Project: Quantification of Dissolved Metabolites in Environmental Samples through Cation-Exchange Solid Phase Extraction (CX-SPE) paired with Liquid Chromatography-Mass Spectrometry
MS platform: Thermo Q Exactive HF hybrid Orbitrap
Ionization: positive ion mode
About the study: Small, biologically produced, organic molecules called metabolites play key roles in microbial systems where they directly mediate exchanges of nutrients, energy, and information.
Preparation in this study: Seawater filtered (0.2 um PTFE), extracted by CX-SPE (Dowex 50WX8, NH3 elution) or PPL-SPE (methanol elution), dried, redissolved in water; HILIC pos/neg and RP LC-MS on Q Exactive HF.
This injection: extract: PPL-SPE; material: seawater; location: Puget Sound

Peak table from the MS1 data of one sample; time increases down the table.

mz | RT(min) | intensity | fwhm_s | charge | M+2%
426.801 | 14.99 | 2.5e4 | 12 | - | -
346.844 | 15.01 | 2.5e4 | 18 | - | -
198.149 | 15.02 | 1.8e4 | 331 | - | -
322.826 | 15.04 | 1.6e4 | 14 | - | -
105.045 | 15.06 | 5.5e4 | 7 | - | -
223.945 | 15.06 | 4.1e4 | 76 | - | -
156.991 | 15.06 | 3.6e4 | 95 | - | -
180.894 | 15.07 | 6.0e4 | 65 | - | -
178.986 | 15.11 | 3.3e4 | 86 | - | -
376.008 | 15.11 | 2.5e4 | 50 | - | -
208.934 | 15.13 | 2.1e4 | 73 | - | -
158.986 | 15.13 | 1.6e4 | 69 | - | -
198.124 | 15.13 | 1.5e4 | 97 | - | -
220.887 | 15.14 | 2.7e4 | 52 | - | -
105.045 | 15.16 | 5.9e4 | 10 | - | -
164.971 | 15.17 | 1.6e4 | 61 | - | -
125.038 | 15.19 | 1.0e5 | 175 | - | -
193.095 | 15.21 | 3.2e4 | 135 | - | -
360.867 | 15.21 | 1.6e4 | 72 | - | -
200.968 | 15.21 | 1.6e4 | 43 | - | -
442.859 | 15.26 | 1.7e4 | 142 | - | -
193.002 | 15.28 | 4.4e4 | 83 | - | -
209.013 | 15.28 | 1.8e4 | 94 | - | -
214.984 | 15.29 | 2.2e4 | 89 | - | -
194.997 | 15.29 | 1.6e4 | 97 | - | -
105.045 | 15.31 | 5.5e4 | 6 | - | -
245.078 | 15.32 | 2.7e4 | 129 | - | -
222.879 | 15.39 | 2.0e4 | 61 | - | -
95.044 | 15.42 | 1.5e4 | 47 | - | -
105.045 | 15.49 | 5.0e4 | 4 | - | -
87.092 | 15.54 | 1.2e5 | 4 | - | -
106.065 | 15.54 | 2.3e4 | 19 | - | -
137.082 | 15.54 | 2.0e4 | 28 | - | -
108.045 | 15.54 | 1.7e4 | 20 | - | -
142.097 | 15.54 | 1.6e4 | 67 | - | -
112.062 | 15.55 | 7.8e4 | 17 | - | -
105.045 | 15.55 | 4.8e4 | 4 | - | -
120.056 | 15.55 | 3.2e4 | 15 | - | -
70.041 | 15.55 | 2.3e4 | 13 | - | -
96.056 | 15.57 | 5.4e4 | 13 | - | -
181.033 | 15.57 | 4.4e4 | 60 | - | -
85.051 | 15.57 | 1.8e4 | 32 | - | -
134.096 | 15.57 | 1.5e4 | 24 | - | -
179.035 | 15.59 | 1.0e5 | 63 | - | -
250.051 | 15.60 | 5.8e4 | 103 | - | -
212.033 | 15.60 | 4.6e4 | 388 | - | -
405.199 | 15.60 | 4.0e4 | 97 | - | -
97.051 | 15.60 | 1.7e4 | 25 | - | -
212.074 | 15.62 | 4.3e4 | 19 | - | -
127.050 | 15.65 | 1.5e4 | 164 | - | -
230.916 | 15.67 | 2.0e4 | 94 | - | -
144.081 | 15.67 | 1.6e4 | 35 | - | -
115.964 | 15.68 | 1.6e4 | 106 | - | -
370.962 | 15.68 | 1.6e4 | 21 | - | -
213.094 | 15.70 | 1.6e4 | 67 | - | -
167.093 | 15.78 | 1.5e4 | 153 | - | -
135.102 | 15.80 | 1.8e4 | 97 | - | -
252.025 | 15.82 | 1.6e4 | 64 | - | -
151.035 | 15.83 | 1.5e4 | 29 | - | -
105.045 | 15.86 | 5.6e4 | 29 | - | -
174.001 | 15.88 | 1.5e4 | 23 | - | -
61.042 | 16.06 | 2.5e4 | 142 | - | -
184.889 | 16.13 | 3.4e4 | 26 | - | -
162.907 | 16.16 | 2.0e4 | 35 | - | -
126.970 | 16.17 | 1.8e4 | 193 | - | -
125.038 | 16.19 | 1.2e5 | 95 | - | -
105.045 | 16.26 | 4.7e4 | 20 | - | -
95.044 | 16.26 | 1.7e4 | 47 | - | -
97.051 | 16.37 | 1.6e4 | 24 | - | -
144.081 | 16.37 | 1.6e4 | 14 | - | -
344.892 | 16.39 | 2.3e4 | 197 | - | -
212.074 | 16.42 | 4.5e4 | 30 | - | -
180.102 | 16.44 | 1.6e4 | 48 | - | -
105.045 | 16.53 | 4.5e4 | 13 | - | -
105.045 | 16.65 | 4.9e4 | 43 | - | -
82.945 | 16.67 | 1.9e4 | 92 | - | -
304.899 | 16.68 | 2.3e4 | 166 | - | -
244.933 | 16.75 | 3.0e4 | 299 | - | -
126.077 | 16.75 | 1.8e4 | 10 | - | -
404.859 | 16.78 | 1.5e4 | 136 | - | -
94.546 | 16.84 | 1.6e4 | 24 | - | -
400.887 | 16.94 | 5.5e4 | 222 | - | -
422.868 | 16.94 | 2.9e4 | 271 | - | -
133.097 | 16.98 | 3.2e4 | 56 | - | -
278.903 | 17.06 | 2.8e4 | 251 | - | -
112.062 | 17.07 | 8.3e4 | 16 | - | -
96.056 | 17.07 | 6.1e4 | 27 | - | -
120.056 | 17.07 | 3.9e4 | 17 | - | -
97.051 | 17.07 | 2.3e4 | 16 | - | -
85.051 | 17.07 | 2.3e4 | 24 | - | -
70.041 | 17.07 | 2.2e4 | 24 | - | -
151.035 | 17.07 | 2.0e4 | 93 | - | -
134.096 | 17.07 | 1.8e4 | 23 | - | -
120.081 | 17.07 | 1.6e4 | 17 | - | -
140.143 | 17.09 | 1.5e4 | 286 | - | -
144.081 | 17.09 | 1.5e4 | 19 | - | -
382.877 | 17.14 | 2.5e4 | 204 | - | -
396.916 | 17.24 | 2.6e4 | 144 | - | -
126.077 | 17.24 | 2.4e4 | 34 | - | -
60.067 | 17.30 | 1.0e5 | 723 | - | -
256.059 | 17.34 | 2.1e4 | 252 | - | -
105.045 | 17.35 | 4.6e4 | 122 | - | -
61.061 | 17.37 | 4.8e4 | 580 | - | -
401.886 | 17.45 | 1.6e4 | 140 | - | -
399.891 | 17.47 | 1.6e4 | 213 | - | -
322.910 | 17.51 | 3.9e4 | 232 | - | -
239.149 | 17.53 | 1.6e4 | 113 | - | -
166.975 | 17.55 | 3.0e4 | 389 | - | -
399.347 | 17.66 | 1.8e4 | 331 | - | -
155.087 | 17.81 | 4.8e4 | 394 | - | -
125.038 | 17.91 | 1.3e5 | 14 | - | -
180.109 | 17.92 | 1.9e4 | 397 | - | -
95.044 | 18.01 | 1.7e4 | 211 | - | -
266.915 | 18.09 | 2.2e4 | 185 | - | -
104.107 | 18.17 | 4.6e4 | 42 | - | -
268.249 | 18.22 | 1.7e4 | 209 | - | -
189.019 | 18.25 | 2.3e4 | 294 | - | -
721.506 | 18.27 | 1.8e4 | 102 | - | -
70.041 | 18.43 | 3.1e4 | 16 | - | -
85.051 | 18.43 | 2.5e4 | 12 | - | -
106.065 | 18.43 | 2.0e4 | 10 | - | -
134.096 | 18.43 | 1.8e4 | 20 | - | -
112.062 | 18.45 | 7.7e4 | 19 | - | -
96.056 | 18.45 | 6.3e4 | 19 | - | -
120.056 | 18.45 | 3.3e4 | 21 | - | -
107.061 | 18.45 | 3.1e4 | 10 | - | -
97.051 | 18.45 | 2.6e4 | 16 | - | -
108.045 | 18.45 | 2.0e4 | 20 | - | -
94.045 | 18.47 | 8.7e4 | 512 | - | -
176.139 | 18.63 | 1.6e4 | 400 | - | -
297.960 | 18.73 | 2.7e4 | 261 | - | -
221.017 | 18.74 | 3.6e4 | 342 | - | -
226.122 | 18.74 | 1.7e4 | 79 | - | -
296.052 | 18.84 | 2.2e4 | 314 | - | -
164.930 | 18.91 | 1.5e4 | 112 | - | -
222.879 | 18.91 | 1.5e4 | 113 | - | -
61.042 | 18.99 | 3.2e4 | 158 | - | -
144.113 | 19.05 | 1.5e4 | 77 | - | -
150.091 | 19.10 | 1.5e4 | 24 | - | -
198.001 | 19.12 | 7.2e4 | 362 | - | -
269.125 | 19.12 | 6.3e4 | 45 | - | -
134.118 | 19.13 | 1.5e4 | 62 | - | -
257.967 | 19.18 | 1.7e4 | 269 | - | -
199.108 | 19.18 | 1.5e4 | 9 | - | -
164.007 | 19.20 | 8.2e4 | 313 | - | -
141.983 | 19.23 | 1.5e4 | 82 | - | -
274.944 | 19.28 | 1.5e4 | 33 | - | -
360.867 | 19.35 | 1.6e4 | 243 | - | -
536.165 | 19.38 | 1.5e4 | 78 | - | -
136.950 | 19.40 | 1.6e4 | 89 | - | -
375.937 | 19.41 | 2.7e4 | 265 | - | -
285.228 | 19.51 | 1.6e4 | 393 | - | -
181.033 | 19.56 | 7.9e4 | 243 | - | -
146.926 | 19.64 | 1.6e4 | 212 | - | -
362.023 | 19.69 | 1.9e4 | 227 | - | -
129.957 | 19.87 | 3.1e4 | 176 | - | -
292.876 | 19.87 | 2.9e4 | 177 | - | -
123.007 | 19.95 | 1.6e4 | 280 | - | -
108.045 | 19.98 | 1.5e4 | 34 | - | -
175.119 | 20.00 | 2.4e4 | 31 | - | -
184.075 | 20.08 | 1.6e4 | 128 | - | -
202.180 | 20.10 | 2.0e4 | 441 | - | -
115.964 | 20.16 | 1.7e4 | 170 | - | -
141.983 | 20.31 | 1.5e4 | 42 | - | -
202.933 | 20.36 | 2.1e4 | 196 | - | -
252.025 | 20.36 | 1.8e4 | 178 | - | -
233.968 | 20.44 | 1.5e4 | 159 | - | -
208.934 | 20.46 | 1.7e4 | 96 | - | -
230.916 | 20.47 | 2.5e4 | 134 | - | -
197.017 | 20.56 | 4.5e4 | 352 | - | -
102.034 | 20.57 | 1.5e4 | 24 | - | -
374.903 | 20.70 | 5.0e4 | 185 | - | -
144.043 | 20.77 | 1.9e4 | 176 | - | -
94.546 | 20.83 | 1.8e4 | 77 | - | -
157.028 | 20.90 | 2.8e4 | 103 | - | -
179.060 | 20.90 | 2.2e4 | 87 | - | -
380.900 | 20.90 | 1.8e4 | 129 | - | -
142.052 | 20.91 | 3.7e4 | 333 | - | -
84.012 | 20.95 | 1.7e4 | 293 | - | -
118.035 | 20.96 | 1.7e4 | 177 | - | -
268.893 | 20.98 | 2.7e4 | 139 | - | -
290.884 | 20.98 | 1.9e4 | 152 | - | -
318.900 | 21.00 | 3.5e4 | 151 | - | -
162.929 | 21.00 | 3.3e4 | 141 | - | -
159.061 | 21.00 | 2.3e4 | 123 | - | -
286.859 | 21.00 | 1.7e4 | 165 | - | -
101.026 | 21.03 | 1.6e4 | 117 | - | -
180.044 | 21.08 | 6.9e4 | 298 | - | -
274.944 | 21.08 | 1.9e4 | 105 | - | -
165.071 | 21.09 | 2.6e4 | 104 | - | -
102.013 | 21.13 | 3.7e4 | 268 | - | -
230.065 | 21.13 | 1.5e4 | 81 | - | -
351.937 | 21.14 | 2.2e4 | 177 | - | -
182.077 | 21.16 | 8.9e4 | 186 | 1 | -
438.842 | 21.16 | 2.1e4 | 46 | - | -
262.903 | 21.16 | 1.9e4 | 103 | - | -
136.950 | 21.16 | 1.7e4 | 112 | - | -
464.883 | 21.16 | 1.6e4 | 14 | - | -
222.911 | 21.17 | 4.2e4 | 232 | - | -
124.004 | 21.17 | 1.9e4 | 176 | - | -
